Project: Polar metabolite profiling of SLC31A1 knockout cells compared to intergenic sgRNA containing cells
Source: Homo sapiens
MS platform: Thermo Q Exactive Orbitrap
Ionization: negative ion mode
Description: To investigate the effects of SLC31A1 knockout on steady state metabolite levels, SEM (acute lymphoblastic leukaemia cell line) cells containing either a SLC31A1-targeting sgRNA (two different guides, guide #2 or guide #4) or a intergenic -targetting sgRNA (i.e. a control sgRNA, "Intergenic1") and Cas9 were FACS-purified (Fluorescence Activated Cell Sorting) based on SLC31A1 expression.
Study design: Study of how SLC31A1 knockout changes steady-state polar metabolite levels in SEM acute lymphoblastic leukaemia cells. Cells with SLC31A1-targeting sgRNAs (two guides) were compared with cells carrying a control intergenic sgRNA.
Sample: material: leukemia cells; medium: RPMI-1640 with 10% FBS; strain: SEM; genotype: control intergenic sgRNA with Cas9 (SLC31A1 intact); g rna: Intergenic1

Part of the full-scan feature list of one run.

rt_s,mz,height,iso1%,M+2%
508,134.990,5.2e6,-,-
509,279.053,4.2e8,9,2
509,278.056,1.0e8,-,-
509,291.083,4.1e6,-,-
517,249.042,6.4e6,10,-
517,321.083,6.0e6,13,-
517,294.055,3.2e6,-,-
519,85.029,9.4e6,5,-
520,136.033,1.9e7,-,-
520,365.053,8.8e6,15,5
520,193.035,8.0e6,6,-
520,96.970,4.7e6,-,-
521,129.019,1.0e8,6,1
521,191.020,8.8e7,7,1
521,335.043,7.5e7,12,3
521,383.047,4.1e7,14,4
521,334.047,1.9e7,-,-
521,235.046,5.9e6,8,-
521,362.041,4.4e6,-,-
521,355.052,4.2e6,18,-
521,99.009,2.5e6,-,-
522,391.033,2.8e7,14,4
522,363.038,1.6e7,12,-
522,390.036,7.3e6,-,-
522,319.067,3.2e6,15,-
522,305.032,2.5e6,10,-
527,168.030,3.5e6,8,-
528,136.033,1.0e7,1,-
529,231.051,1.4e7,-,-
532,305.051,8.3e6,-,-
533,123.999,2.6e6,-,-
535,309.063,4.7e7,9,3
535,308.067,1.1e7,-,-
535,337.058,9.8e6,11,-
535,94.981,8.7e6,-,-
535,237.062,3.9e6,10,-
536,336.062,2.6e6,-,-
537,196.025,1.5e7,10,-
539,371.019,1.9e7,15,5
539,94.980,9.4e6,-,-
539,331.072,8.8e6,15,-
539,195.051,3.7e6,-,-
540,339.074,2.9e8,11,3
540,338.078,7.1e7,-,-
540,373.045,7.4e6,15,-
540,355.034,6.5e6,13,-
540,331.088,6.4e6,12,-
540,193.035,3.7e6,8,-
540,451.022,2.7e6,24,-
541,165.040,8.6e8,6,1
548,166.999,3.3e6,10,-
552,321.083,2.6e6,15,-
553,279.053,6.9e6,-,-
555,307.048,5.8e6,-,-
559,123.999,3.1e6,-,-
560,293.051,2.7e7,-,-
560,145.062,1.4e7,5,-
560,217.047,1.1e7,8,-
561,349.078,3.1e7,15,3
561,467.085,3.1e6,22,-
562,123.999,3.1e6,-,-
563,217.035,1.3e7,9,2
564,94.981,1.5e7,-,-
564,124.007,1.3e7,2,5
566,207.051,4.5e6,7,-
566,235.046,3.4e6,9,-
567,335.043,2.7e6,-,-
569,409.099,1.9e7,17,3
569,131.046,2.6e6,-,-
571,323.062,6.6e6,14,3
571,200.056,3.0e6,9,-
573,169.014,4.1e6,7,-
574,279.053,1.2e7,8,-
574,226.036,5.2e6,9,-
574,335.043,3.2e6,-,-
574,278.057,2.6e6,-,-
575,245.030,5.4e6,11,-
579,198.041,5.0e6,9,-
582,379.088,4.0e7,15,3
582,247.046,9.4e6,-,-
582,185.009,4.0e6,8,-
582,177.040,4.0e6,10,-
583,305.051,4.3e6,-,-
584,255.015,6.1e6,12,2
586,277.056,4.9e6,-,-
588,104.035,2.6e6,-,-
590,203.020,1.0e7,8,2
591,146.046,8.8e7,5,1
591,128.035,2.1e7,6,-
591,182.059,4.4e6,7,-
591,96.969,3.8e6,-,-
592,275.041,1.2e7,11,2
593,174.041,1.9e7,8,1
594,207.051,4.3e6,7,-
596,229.035,3.5e6,11,-
597,134.046,5.4e6,5,-
598,333.046,1.0e7,13,2
598,197.009,3.4e6,10,-
599,201.040,1.8e7,9,1
599,75.009,1.6e7,-,-
599,265.056,6.1e6,10,2
599,193.035,4.5e6,7,-
600,182.010,3.3e6,9,-
601,132.030,2.4e6,-,-
602,503.054,1.6e7,20,8
602,304.061,4.0e6,11,-
602,335.043,2.7e6,12,-
605,191.020,2.0e7,7,2
605,391.033,4.5e6,13,3
605,425.003,3.0e6,17,-
605,171.006,2.7e6,-,-
606,426.022,2.4e6,11,-
607,75.009,5.7e7,2,1
607,212.020,9.1e6,10,-
611,187.025,4.0e6,7,-
611,141.019,2.5e6,6,-
614,274.057,1.2e7,11,-
615,222.062,3.0e6,7,-
616,164.056,2.8e7,5,1
617,606.075,5.1e6,21,6
617,193.035,4.4e6,8,-
617,320.062,3.4e6,-,-
619,147.030,8.3e6,5,-
620,117.019,8.2e6,5,-
620,89.024,6.3e6,4,-
620,261.061,5.9e6,10,-
620,291.036,4.0e6,11,-
621,228.051,3.6e6,10,-
624,277.943,5.4e6,8,9
625,231.051,1.4e7,10,1
625,231.015,5.0e6,9,-
627,157.014,4.0e6,6,-
628,335.062,4.0e6,13,3
629,123.999,4.4e6,-,-
631,75.009,2.3e7,-,-
631,281.051,3.8e6,8,-
634,145.014,6.9e6,6,-
634,101.024,2.8e6,4,-
636,163.025,4.8e7,6,-
636,422.026,9.9e6,-,-
636,325.078,6.1e6,14,3
637,207.015,4.1e7,7,2
637,423.022,3.9e7,14,4
637,415.037,1.0e7,14,4
638,75.009,3.1e7,-,-
640,94.981,1.0e7,-,-
640,171.030,5.2e6,9,-
640,145.014,2.9e6,-,-
642,105.019,1.3e7,-,-
642,242.031,3.9e6,10,-
642,205.035,2.6e6,10,-
644,103.004,5.7e6,3,-
645,245.971,3.7e6,7,5
647,105.019,8.8e7,-,-
647,187.025,5.1e6,7,-
650,115.004,3.5e6,-,-
651,175.025,2.5e6,8,-
652,105.019,1.2e8,3,1
652,363.001,1.0e8,12,3
652,362.005,2.6e7,-,-
652,177.004,1.7e7,6,2
652,349.022,6.5e6,11,3
653,133.014,7.2e7,5,1
653,319.012,1.1e7,12,4
653,396.972,5.5e6,14,6
653,318.015,2.6e6,-,-
653,193.035,2.6e6,6,-
654,115.004,6.5e6,5,-
656,179.056,2.0e7,7,1
657,422.038,6.2e6,14,5
658,505.988,1.5e7,12,4
658,192.051,8.5e6,7,-
658,527.957,3.5e6,24,16
659,170.994,7.0e6,7,-
660,99.009,2.5e6,4,-
662,393.067,3.5e6,15,-
662,234.062,2.6e6,11,-
664,119.035,3.3e6,5,-
665,217.035,2.1e7,9,1
665,247.046,3.1e6,10,19
666,393.012,3.4e7,11,4
666,392.016,8.7e6,-,-
666,198.004,3.8e6,8,-
667,311.062,1.2e7,12,3
668,191.020,1.1e7,7,-
668,379.033,4.4e6,11,-
669,261.025,2.6e6,11,-
669,565.049,2.6e6,20,-
673,135.030,3.2e8,5,1
673,207.015,6.7e7,7,2
673,456.993,4.7e6,16,-
674,415.037,2.5e6,13,-
675,423.022,1.8e8,14,4
675,422.026,4.4e7,-,-
677,273.025,6.7e6,11,2
677,279.036,3.9e6,12,-
677,275.041,2.7e6,13,-
677,176.020,2.5e6,10,-
679,104.035,2.4e6,-,-
680,351.038,2.9e6,-,-
